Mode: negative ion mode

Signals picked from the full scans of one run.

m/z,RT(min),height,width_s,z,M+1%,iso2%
469.085,4.12,2.0e1,2,-,-,-
447.054,4.13,1.4e1,4,-,-,-
206.973,4.14,1.3e1,3,-,-,-
112.983,4.14,7.1e0,11,-,-,-
567.638,4.14,2.4e1,3,-,-,-
134.988,4.14,1.2e1,5,-,-,-
675.125,4.15,1.7e1,4,-,-,-
696.610,4.15,9.1e0,2,-,-,-
1359.346,4.16,4.1e1,2,1,52,-
657.167,4.16,3.8e1,5,-,-,-
433.209,4.16,2.5e1,4,-,-,-
151.035,4.17,5.1e0,5,-,-,-
675.627,4.18,1.3e1,3,-,-,-
1374.273,4.19,5.1e0,4,-,-,-
450.063,4.19,5.1e0,6,-,-,-
551.182,4.20,2.3e1,7,-,-,-
103.921,4.20,1.2e1,7,-,-,-
133.006,4.20,7.1e0,2,-,-,-
118.993,4.20,5.1e0,9,-,-,-
551.171,4.21,2.7e1,7,-,-,-
741.240,4.21,8.1e0,4,-,-,-
121.025,4.21,3.0e0,5,-,-,-
739.205,4.22,3.5e1,3,-,-,-
784.147,4.23,1.0e1,3,-,-,-
115.928,4.23,8.1e0,4,-,-,-
183.016,4.24,1.5e1,8,-,-,-
229.019,4.24,5.1e0,3,-,-,-
431.185,4.25,1.7e1,3,-,-,-
518.163,4.25,3.0e1,2,-,-,-
647.070,4.25,1.5e1,4,-,-,-
405.075,4.26,8.1e0,3,-,-,-
262.074,4.27,3.9e1,3,-,-,-
160.040,4.27,2.6e1,3,-,-,-
501.006,4.27,1.4e1,3,-,-,-
100.933,4.27,9.1e0,9,-,-,-
372.058,4.27,7.1e0,5,-,-,-
217.862,4.27,6.1e0,6,-,-,-
970.158,4.27,6.1e0,4,-,-,-
161.044,4.28,3.3e1,3,-,-,-
159.032,4.28,1.0e1,3,-,-,-
567.182,4.28,6.1e0,3,-,-,-
101.024,4.29,2.8e1,3,-,-,-
477.054,4.29,9.1e0,6,-,-,-
657.170,4.31,1.9e1,4,-,-,-
134.989,4.32,1.1e1,5,-,-,-
193.051,4.33,1.2e1,2,-,-,-
123.902,4.33,4.1e0,5,-,-,-
178.978,4.34,1.0e1,12,-,-,-
862.284,4.34,4.1e0,4,-,-,-
623.163,4.35,2.8e1,4,-,-,-
535.200,4.35,1.5e1,4,-,-,-
943.341,4.35,1.6e1,4,-,-,-
778.270,4.36,9.0e0,6,-,-,-
677.152,4.36,3.0e0,5,-,-,-
102.951,4.37,2.8e1,9,-,-,-
173.868,4.37,7.1e0,5,-,-,-
102.947,4.38,2.3e1,10,-,-,-
441.285,4.38,2.1e1,3,-,-,-
494.085,4.38,1.8e1,4,-,-,-
813.295,4.38,1.3e1,6,-,-,-
485.112,4.39,1.8e1,2,-,-,-
179.061,4.39,1.2e1,5,-,-,-
518.166,4.40,6.1e0,5,-,-,-
1341.419,4.40,4.1e0,5,-,-,-
793.265,4.40,4.1e0,4,-,-,-
784.162,4.41,6.1e0,5,-,-,-
512.176,4.42,5.2e0,3,-,-,-
101.024,4.42,5.1e0,5,-,-,-
136.906,4.42,3.0e0,4,-,-,-
115.924,4.43,1.0e1,10,-,-,-
190.933,4.43,8.4e0,6,-,-,-
134.986,4.43,5.5e0,4,-,-,-
511.196,4.43,5.1e0,3,-,-,-
329.139,4.44,2.6e1,3,-,-,-
206.967,4.45,1.3e1,7,-,-,-
262.866,4.45,8.1e0,6,-,-,-
134.866,4.46,5.1e0,3,-,-,-
132.870,4.47,6.1e0,3,-,-,-
617.258,4.48,2.3e1,3,-,-,-
103.920,4.49,1.5e1,6,-,-,-
101.943,4.49,6.1e0,2,-,-,-
156.893,4.50,4.1e0,4,-,-,-
117.931,4.51,7.1e0,6,-,-,-
259.009,4.52,3.5e1,3,-,-,-
532.982,4.52,2.4e1,4,-,-,-
152.893,4.52,2.3e1,4,-,-,-
993.090,4.52,2.0e1,4,-,-,-
529.984,4.52,3.9e1,3,-,-,-
571.989,4.52,3.2e1,3,-,-,-
557.012,4.52,3.0e1,4,-,-,-
578.990,4.52,2.3e1,4,-,-,-
573.980,4.52,2.0e1,3,-,-,-
611.196,4.53,4.3e1,3,-,-,-
154.056,4.53,2.1e1,3,-,-,-
493.068,4.53,1.4e1,5,-,-,-
577.983,4.54,3.0e1,5,-,-,-
625.962,4.54,1.2e1,3,-,-,-
421.165,4.56,1.5e1,2,-,-,-
206.975,4.56,9.1e0,4,-,-,-
102.947,4.57,1.7e1,6,-,-,-
115.920,4.58,1.4e1,6,-,-,-
1016.281,4.59,1.3e1,2,-,-,-
793.016,4.60,1.8e1,5,-,-,-
640.140,4.61,2.7e1,3,-,-,-
645.142,4.61,1.6e1,3,-,-,-
183.016,4.61,1.3e1,8,-,-,-
218.870,4.61,8.1e0,5,-,-,-
872.320,4.61,5.6e0,4,-,-,-
416.066,4.61,4.1e0,3,-,-,-
578.669,4.62,8.1e0,3,-,-,-
173.880,4.63,7.1e0,5,-,-,-
579.558,4.63,6.2e0,3,-,-,-
118.989,4.63,6.1e0,5,-,-,-
114.953,4.63,3.2e0,5,-,-,-
118.994,4.63,7.1e0,7,-,-,-
963.268,4.64,7.1e0,3,-,-,-
633.273,4.65,3.0e1,4,-,-,-
386.118,4.65,2.8e1,3,-,-,-
147.042,4.65,8.1e0,3,-,-,-
145.926,4.65,6.1e0,3,-,-,-
267.070,4.66,4.1e1,4,-,-,-
164.073,4.66,3.5e1,3,-,-,-
207.084,4.66,5.2e0,5,-,-,-
178.975,4.66,5.1e0,4,-,-,-
307.159,4.68,6.1e0,4,-,-,-
759.266,4.68,5.1e0,4,-,-,-
615.228,4.69,4.1e0,2,-,-,-
102.951,4.70,2.6e1,10,-,-,-
178.977,4.70,1.1e1,3,-,-,-
1112.314,4.70,3.0e0,5,-,-,-
782.302,4.71,2.0e1,5,-,-,-
162.983,4.71,8.8e0,9,-,-,-
101.936,4.71,5.1e0,3,-,-,-
797.212,4.72,4.1e0,5,-,-,-
454.022,4.73,3.7e1,3,-,-,-
419.130,4.73,2.2e1,5,-,-,-
161.045,4.73,1.6e1,3,-,-,-
789.290,4.73,4.1e0,3,-,-,-
103.921,4.74,1.2e1,12,-,-,-
115.921,4.75,1.2e1,9,-,-,-
977.289,4.75,1.1e1,3,-,-,-
978.272,4.75,5.1e0,5,-,-,-
925.276,4.76,3.3e0,5,-,-,-
117.931,4.78,6.8e0,3,-,-,-
533.164,4.79,4.1e1,5,-,-,-
641.162,4.80,4.1e0,4,-,-,-
419.144,4.81,8.1e0,3,-,-,-
815.268,4.81,3.0e0,7,-,-,-
102.949,4.82,2.8e1,6,-,-,-
146.936,4.82,1.4e1,5,-,-,-
145.928,4.82,1.1e1,7,-,-,-
602.112,4.82,6.1e0,5,-,-,-
585.199,4.84,3.6e1,4,-,-,-
676.014,4.84,6.1e0,5,-,-,-
1375.344,4.85,9.1e0,6,-,-,-
447.043,4.86,1.4e1,3,-,-,-
606.026,4.86,6.1e0,3,-,-,-
480.001,4.89,3.4e1,5,-,-,-
848.988,4.89,2.9e1,4,-,-,-
117.926,4.89,1.0e1,4,-,-,-
419.996,4.89,9.1e0,3,-,-,-
740.062,4.90,3.9e1,4,-,-,-
134.016,4.90,3.1e1,6,-,-,-
371.062,4.90,2.1e1,4,-,-,-
342.115,4.90,4.3e1,3,-,-,-
437.992,4.90,3.4e1,5,-,-,-
1465.159,4.90,3.0e1,5,-,-,-
1042.194,4.90,3.0e1,3,-,-,-
402.133,4.90,3.0e1,4,-,-,-
238.052,4.90,2.9e1,3,-,-,-
617.063,4.90,2.9e1,4,-,-,-
1129.088,4.90,2.8e1,4,-,-,-
1808.205,4.90,2.5e1,3,-,-,-
585.133,4.90,2.2e1,3,-,-,-
152.050,4.90,2.1e1,4,-,-,-
823.312,4.90,1.6e1,7,-,-,-
405.995,4.90,1.0e1,4,-,-,-
762.040,4.90,1.0e1,5,-,-,-
681.141,4.91,3.9e1,5,-,-,-
800.118,4.91,3.3e1,3,-,-,-
831.996,4.91,3.0e1,5,-,-,-
1128.067,4.91,2.5e1,6,-,-,-
720.092,4.91,2.0e1,2,-,-,-
755.053,4.91,2.0e1,5,-,-,-
1078.154,4.91,1.6e1,4,-,-,-
833.002,4.92,3.3e1,4,-,-,-
666.150,4.92,3.2e1,5,-,-,-
355.070,4.92,2.2e1,4,-,-,-
135.047,4.92,2.1e1,4,-,-,-
710.147,4.92,1.5e1,3,-,-,-
147.007,4.92,1.5e1,4,-,-,-
1124.083,4.92,1.2e1,4,-,-,-
357.135,4.93,4.3e1,4,-,-,-
699.125,4.93,3.2e1,5,-,-,-
844.992,4.93,1.0e1,3,-,-,-
423.001,4.94,2.2e1,5,-,-,-
766.042,4.94,1.9e1,3,-,-,-
372.050,4.94,8.1e0,6,-,-,-
773.039,4.96,1.2e1,5,-,-,-
351.158,4.96,1.8e1,5,-,-,-
